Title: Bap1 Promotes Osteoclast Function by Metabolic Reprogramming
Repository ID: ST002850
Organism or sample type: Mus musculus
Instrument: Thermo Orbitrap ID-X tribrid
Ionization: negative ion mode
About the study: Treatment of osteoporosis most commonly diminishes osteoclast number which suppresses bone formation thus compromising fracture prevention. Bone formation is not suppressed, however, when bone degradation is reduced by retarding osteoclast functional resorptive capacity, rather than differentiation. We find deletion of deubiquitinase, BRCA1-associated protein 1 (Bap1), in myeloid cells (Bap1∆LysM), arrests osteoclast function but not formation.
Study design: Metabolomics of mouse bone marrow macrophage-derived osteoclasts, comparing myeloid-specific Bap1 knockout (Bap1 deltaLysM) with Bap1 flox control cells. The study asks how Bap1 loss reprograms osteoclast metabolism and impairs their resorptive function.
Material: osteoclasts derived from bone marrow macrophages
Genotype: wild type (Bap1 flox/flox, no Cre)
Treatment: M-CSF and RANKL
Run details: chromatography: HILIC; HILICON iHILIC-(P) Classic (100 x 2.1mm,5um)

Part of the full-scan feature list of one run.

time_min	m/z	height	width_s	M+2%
7.73	110.970	3.5e3	9	-
7.73	171.910	3.1e3	13	-
7.73	132.995	2.9e3	11	-
7.73	270.939	2.9e3	13	-
7.73	390.982	2.6e3	17	-
7.73	186.965	2.4e3	13	-
7.73	209.976	2.0e3	15	-
7.76	99.020	2.1e4	8	-
7.76	262.953	1.1e4	15	-
7.76	243.062	4.2e3	9	-
7.76	300.039	4.2e3	17	-
7.76	261.073	3.7e3	9	-
7.76	665.217	2.9e3	27	-
7.76	166.957	2.4e3	27	-
7.76	652.174	2.0e3	8	-
7.76	287.953	1.7e3	11	-
7.79	128.035	3.5e4	17	-
7.79	95.980	1.1e4	15	-
7.79	124.007	1.1e4	36	-
7.79	88.004	9.6e3	36	-
7.79	82.041	9.4e3	70	-
7.79	190.036	7.8e3	10	-
7.79	489.056	6.9e3	11	-
7.79	88.990	4.7e3	10	-
7.79	468.560	4.1e3	11	-
7.79	138.987	1.9e3	57	-
7.82	91.040	1.1e4	21	-
7.82	198.954	4.2e3	72	-
7.82	93.019	3.9e3	92	-
7.82	203.104	2.4e3	9	-
7.85	93.001	1.7e4	32	-
7.85	194.927	1.3e4	10	-
7.85	780.892	6.0e3	8	-
7.85	99.926	5.2e3	36	-
7.85	247.057	3.3e3	6	-
7.85	135.945	1.8e3	27	-
7.89	116.928	2.2e4	34	-
7.89	118.942	2.1e4	8	-
7.89	87.009	1.4e4	28	-
7.89	101.024	1.3e4	34	-
7.89	116.035	1.3e4	11	-
7.89	338.066	1.1e4	10	-
7.89	505.989	8.2e3	10	-
7.89	95.952	4.2e3	13	-
7.89	356.990	2.8e3	8	-
7.89	158.934	1.9e3	15	-
7.89	527.959	1.9e3	8	-
7.92	93.009	3.6e4	68	-
7.92	174.937	1.8e4	10	-
7.92	99.020	1.7e4	11	-
7.92	216.909	1.4e4	11	-
7.92	196.923	1.2e4	8	-
7.92	98.964	1.0e4	10	-
7.92	252.915	8.7e3	10	-
7.92	97.959	8.0e3	10	-
7.92	184.986	4.5e3	10	-
7.92	336.858	3.7e3	8	-
7.92	156.927	2.0e3	8	-
7.92	205.035	2.0e3	10	-
7.92	238.891	1.9e3	10	-
7.92	180.942	1.7e3	11	-
7.95	270.926	7.9e3	11	-
7.95	96.962	6.0e3	10	-
7.95	780.895	4.9e3	6	-
7.95	645.093	2.5e3	6	-
7.95	218.944	2.1e3	10	-
7.95	79.957	1.8e3	8	-
7.95	134.916	1.7e3	10	-
7.98	742.066	4.0e4	9	-
7.98	588.075	1.5e4	9	-
7.98	126.905	9.1e3	13	-
7.98	309.506	8.6e3	9	-
7.98	457.538	1.7e3	15	-
7.98	242.115	1.7e3	9	-
8.01	89.024	3.5e4	28	-
8.01	742.071	3.3e4	9	-
8.01	511.065	1.6e4	9	-
8.01	194.906	1.3e4	17	-
8.01	275.089	8.5e3	8	-
8.01	567.118	6.8e3	8	-
8.01	283.056	4.0e3	13	-
8.01	293.534	3.6e3	9	-
8.01	488.564	3.3e3	11	-
8.01	288.131	2.8e3	8	-
8.01	260.126	2.2e3	9	-
8.01	764.051	1.9e3	8	-
8.01	745.374	1.7e3	9	-
8.01	133.052	1.6e3	22	-
8.01	374.051	1.6e3	8	-
8.04	96.977	7.9e3	17	-
8.04	255.029	7.9e3	9	-
8.04	122.025	4.1e3	208	-
8.04	235.954	2.0e3	13	-
8.04	170.082	1.7e3	20	-
8.08	118.041	3.4e3	135	-
8.08	67.905	3.1e3	13	-
8.08	152.002	1.7e3	13	-
8.11	261.073	2.0e4	9	-
8.11	289.068	1.8e4	11	-
8.11	229.047	1.2e4	9	-
8.11	113.036	1.0e4	75	-
8.11	271.058	8.3e3	11	-
8.11	68.017	6.6e3	9	-
8.11	709.116	5.9e3	9	-
8.11	157.123	5.3e3	293	-
8.11	98.967	5.3e3	240	-
8.11	68.017	3.2e3	9	-
8.11	144.030	2.6e3	15	-
8.11	68.127	1.9e3	7	-
8.11	199.098	1.7e3	20	-
8.14	67.906	4.4e4	7	-
8.14	306.067	4.4e4	7	-
8.14	67.905	4.1e4	7	-
8.14	128.035	4.0e4	43	-
8.14	247.057	3.5e4	9	-
8.14	123.902	3.2e4	60	-
8.14	112.052	2.5e4	17	-
8.14	75.009	1.8e4	9	-
8.14	91.040	1.4e4	19	-
8.14	101.024	1.2e4	13	-
8.14	281.249	1.2e4	75	-
8.14	272.089	1.1e4	9	-
8.14	126.905	1.0e4	24	-
8.14	114.056	9.5e3	113	-
8.14	173.497	9.1e3	9	-
8.14	135.045	8.2e3	128	-
8.14	279.233	8.0e3	77	-
8.14	304.061	7.0e3	7	-
8.14	306.077	6.9e3	11	-
8.14	171.103	5.8e3	83	-
8.14	143.035	5.7e3	298	-
8.14	338.048	5.3e3	5	-
8.14	74.991	4.9e3	9	-
8.14	241.217	4.2e3	51	-
8.14	152.788	3.7e3	7	-
8.14	395.088	3.6e3	9	-
8.14	159.066	3.5e3	30	-
8.14	297.244	3.4e3	47	-
8.14	152.786	3.3e3	9	-
8.14	248.974	3.1e3	17	-
8.14	84.009	3.1e3	19	-
8.14	132.868	2.9e3	15	-
8.14	185.118	2.7e3	18	-
8.14	173.082	2.6e3	45	-
8.14	242.176	2.6e3	24	-
8.14	130.041	2.6e3	54	-
8.14	426.022	2.4e3	11	-
8.14	296.064	2.3e3	7	-
8.14	154.087	2.0e3	28	-
8.14	245.093	1.9e3	32	-
8.14	333.535	1.9e3	7	-
8.14	94.013	1.9e3	41	-
8.14	174.986	1.9e3	15	-
8.14	151.061	1.8e3	19	-
8.14	77.015	1.8e3	22	-
8.14	97.030	1.8e3	36	-
8.14	143.046	1.8e3	49	-
8.14	161.082	1.7e3	13	-
8.14	160.061	1.7e3	66	-
8.14	174.041	1.6e3	11	-
8.17	67.906	3.4e4	7	-
8.17	633.128	3.2e4	11	7
8.17	74.025	2.6e4	39	-
8.17	99.020	2.0e4	15	-
8.17	121.041	1.8e4	35	-
8.17	116.072	1.7e4	26	-
8.17	115.051	1.1e4	39	-
8.17	336.051	1.0e4	7	-
8.17	787.112	9.7e3	11	-
8.17	88.004	9.0e3	51	-
8.17	103.040	7.7e3	289	-
8.17	173.496	7.2e3	15	-
8.17	96.009	5.9e3	293	-
8.17	253.218	5.5e3	83	-
8.17	270.812	4.1e3	51	-
8.17	145.051	3.6e3	39	-
8.17	667.064	3.3e3	9	-
8.17	380.016	3.1e3	7	-
8.17	655.111	3.0e3	9	-
8.17	649.101	2.9e3	9	-
8.17	111.056	2.8e3	13	-
8.17	137.024	2.8e3	294	-
8.17	164.035	2.6e3	149	-
8.17	134.036	2.3e3	24	-
8.17	184.062	2.1e3	15	-
8.17	186.114	2.0e3	13	-
8.17	122.036	1.9e3	13	-
8.17	138.056	1.9e3	39	-
8.17	213.186	1.8e3	43	-
8.17	120.045	1.8e3	26	-
8.17	201.113	1.7e3	109	-
8.17	172.098	1.7e3	90	-
8.17	202.079	1.6e3	13	-
8.17	109.029	1.6e3	18	-
8.20	196.939	1.2e4	7	-
8.20	117.019	9.5e3	106	-
8.20	787.102	9.2e3	9	-
8.20	156.944	9.0e3	9	-
8.20	353.004	6.3e3	9	-
8.20	175.025	2.4e3	11	-
8.20	336.039	2.0e3	15	-
8.20	809.095	1.8e3	11	-
8.23	354.061	3.7e4	9	-
8.23	89.025	3.0e4	11	-
8.23	99.020	2.2e4	28	-
8.23	78.959	1.1e4	9	-
8.23	174.961	4.1e3	9	-
8.23	372.902	3.9e3	11	-
8.23	156.950	2.8e3	7	-
8.23	477.540	2.3e3	7	-
8.26	91.040	1.3e4	22	-
8.26	126.905	1.0e4	17	-
8.32	191.025	1.3e4	9	-
8.32	191.015	9.9e3	11	-
8.32	191.027	8.4e3	9	-
8.32	191.028	4.5e3	11	-
8.32	174.952	3.0e3	13	-
8.32	639.143	2.2e3	9	-
8.32	191.031	2.2e3	9	-
8.35	87.009	2.2e4	43	-
8.35	294.994	8.9e3	15	-
8.35	85.030	7.4e3	22	-
8.35	212.989	7.2e3	11	-
8.35	126.989	7.0e3	11	-
8.35	173.009	5.8e3	9	-
8.35	168.999	5.6e3	11	-
8.35	95.006	4.7e3	9	-
8.35	217.016	4.2e3	13	-
8.35	213.002	3.2e3	11	-
8.35	231.000	2.3e3	13	-
8.35	106.965	1.9e3	7	-
8.35	136.001	1.9e3	7	-
8.35	388.953	1.7e3	9	-
8.38	91.030	1.4e4	6	-
8.38	116.928	1.3e4	13	-
8.38	116.072	1.2e4	22	-
8.38	366.983	2.6e3	13	-
8.38	293.998	2.0e3	21	-
8.41	100.986	9.7e3	8	-
8.41	96.978	5.8e3	13	-
8.41	573.114	4.7e3	9	-
8.41	442.019	3.6e3	8	-
8.41	93.019	3.2e3	11	-
8.41	181.014	2.1e3	8	-
8.41	159.894	2.0e3	22	-
8.41	156.895	1.8e3	15	-
8.45	130.087	2.9e4	43	-
8.45	86.975	1.6e4	38	-
8.45	162.893	2.7e3	13	-
8.45	442.015	2.1e3	11	-
8.45	653.585	1.7e3	11	-
8.48	94.990	3.6e3	83	-
8.48	160.893	2.1e3	13	-
8.48	304.061	1.8e3	9	-
8.48	133.052	1.7e3	17	-
8.51	196.939	3.6e4	28	-
8.51	116.929	2.0e4	34	-
8.51	91.040	1.2e4	9	-
8.51	548.865	4.4e3	44	-
8.51	113.061	2.3e3	110	-
8.51	272.934	1.9e3	17	-
8.51	156.953	1.7e3	13	-
8.54	535.087	6.0e3	9	-
8.54	138.935	5.1e3	120	-
8.54	316.035	3.7e3	15	-
8.54	161.009	1.9e3	15	-
8.57	158.950	4.5e3	112	-
8.60	101.024	1.3e4	11	-
8.60	174.962	6.2e3	27	-
8.60	174.961	6.0e3	91	-
8.60	156.950	5.0e3	34	-
8.60	174.963	3.1e3	30	-
8.60	654.145	1.9e3	8	-
8.60	205.035	1.8e3	9	-
8.63	214.937	1.2e4	162	-
8.63	78.959	1.1e4	42	-
8.63	124.007	9.5e3	17	-
8.63	258.183	9.4e3	11	-
8.63	82.041	7.8e3	19	-
8.63	95.980	7.7e3	8	-
8.63	157.949	4.3e3	43	-
8.63	110.985	3.1e3	17	-
8.63	216.934	1.8e3	40	-
8.66	99.020	1.9e4	6	-
8.66	212.835	2.3e3	30	-
8.70	96.960	2.4e4	26	-
8.70	90.010	7.9e3	195	-
8.70	134.895	2.3e3	32	-
8.73	114.936	5.1e3	61	-
8.76	350.920	4.3e4	86	-
8.76	196.939	3.7e4	8	-
8.76	100.986	1.6e4	43	-
8.76	91.030	1.6e4	26	-
8.76	116.072	1.2e4	13	-
8.76	91.040	1.2e4	25	-
8.76	95.980	9.3e3	43	-
8.76	88.988	6.8e3	176	-
8.76	200.953	6.8e3	193	-
8.76	175.960	6.0e3	149	-
8.76	526.882	5.0e3	45	-
8.76	338.989	2.6e3	11	-
8.76	572.812	2.1e3	25	-
8.76	351.311	1.9e3	9	-
8.76	570.844	1.8e3	36	-
8.79	123.902	2.1e4	15	-
8.79	99.020	2.1e4	11	-
8.79	116.035	1.2e4	10	-
8.79	115.051	9.8e3	15	-
8.79	96.977	7.1e3	51	-
8.79	372.890	2.5e3	30	-
8.79	152.002	2.3e3	27	-
8.79	358.906	2.0e3	34	-
8.79	272.934	2.0e3	53	-
8.82	485.347	3.3e3	21	-
8.82	215.937	2.0e3	61	-
8.86	414.860	2.4e3	19	-
8.89	96.960	2.5e4	51	-
8.89	526.887	5.0e3	72	-
8.89	93.019	3.3e3	28	-
8.92	196.939	3.7e4	13	-
8.92	121.041	1.9e4	29	-
8.92	115.052	9.9e3	15	-
8.92	298.024	1.6e3	13	-
8.92	94.001	1.6e3	101	-
8.95	99.020	2.2e4	8	-
8.95	101.024	1.2e4	8	-
8.95	580.028	8.6e3	11	-
8.98	86.975	1.3e4	32	-
8.98	82.041	9.3e3	19	-
8.98	326.846	5.0e3	23	-
8.98	157.949	4.3e3	74	-
8.98	289.010	3.2e3	10	-
8.98	527.074	2.3e3	11	-
8.98	601.012	2.0e3	8	-
9.01	99.020	1.7e4	8	-
9.01	87.009	1.3e4	6	-
9.01	219.992	1.9e3	13	-
9.01	296.882	1.7e3	30	-
9.08	370.056	3.9e3	11	-
9.11	196.939	3.7e4	8	-
9.11	101.024	1.6e4	36	-
9.11	88.004	8.8e3	23	-
9.11	151.040	1.8e3	79	-
9.11	256.902	1.7e3	34	-
9.14	128.035	3.7e4	23	-
9.14	130.087	2.7e4	17	-
9.14	116.072	1.4e4	29	-
9.14	91.040	1.3e4	10	-
9.14	135.045	8.6e3	50	-
9.14	326.845	6.0e3	32	-
9.14	548.869	5.2e3	76	-
9.14	173.497	4.4e3	23	-
9.14	216.925	3.3e3	64	-
9.14	136.052	2.1e3	118	-
9.17	130.041	2.4e3	67	-
9.17	105.046	1.6e3	63	-
9.24	112.937	9.5e3	11	-
9.24	141.021	4.2e3	169	-
9.24	256.947	3.8e3	195	-
9.24	338.989	1.6e3	15	-
9.27	115.051	1.1e4	21	-
9.27	82.041	8.8e3	21	-
9.27	176.961	6.4e3	160	-
9.27	201.136	4.4e3	11	-
9.27	570.848	3.2e3	23	-
9.27	351.311	1.9e3	63	-
9.30	100.986	2.0e4	17	-
9.30	126.905	9.9e3	36	-
9.30	174.988	7.3e3	9	-
9.30	124.007	6.4e3	13	-
9.30	110.985	3.4e3	11	-
9.33	116.035	1.5e4	19	-
9.33	116.959	3.3e3	178	-
9.36	312.901	3.5e3	67	-
9.36	214.833	2.5e3	92	-
9.36	209.009	2.3e3	11	-
9.36	358.906	2.2e3	99	-
9.36	512.320	2.0e3	27	-
9.36	199.957	1.8e3	89	-
9.36	592.828	1.6e3	19	-
9.36	128.072	1.6e3	19	-
9.39	91.030	1.7e4	40	-
9.39	86.025	4.0e3	179	-
9.43	75.009	2.4e4	81	-
9.43	88.004	9.2e3	19	-
9.46	194.906	1.6e4	51	-
9.49	83.025	3.1e4	15	-
9.49	91.040	1.4e4	13	-
9.49	92.022	5.6e3	162	-
9.49	235.923	2.0e3	69	-
9.52	196.939	4.2e4	29	-
9.52	89.024	3.4e4	32	-
9.52	372.903	1.4e4	107	-
9.52	117.019	8.7e3	80	-
9.52	111.020	8.6e3	48	-
9.52	252.934	6.8e3	124	-
9.52	93.019	4.1e3	42	-
9.52	392.877	3.6e3	105	-
9.52	274.882	3.4e3	23	-
9.52	294.890	2.6e3	53	-
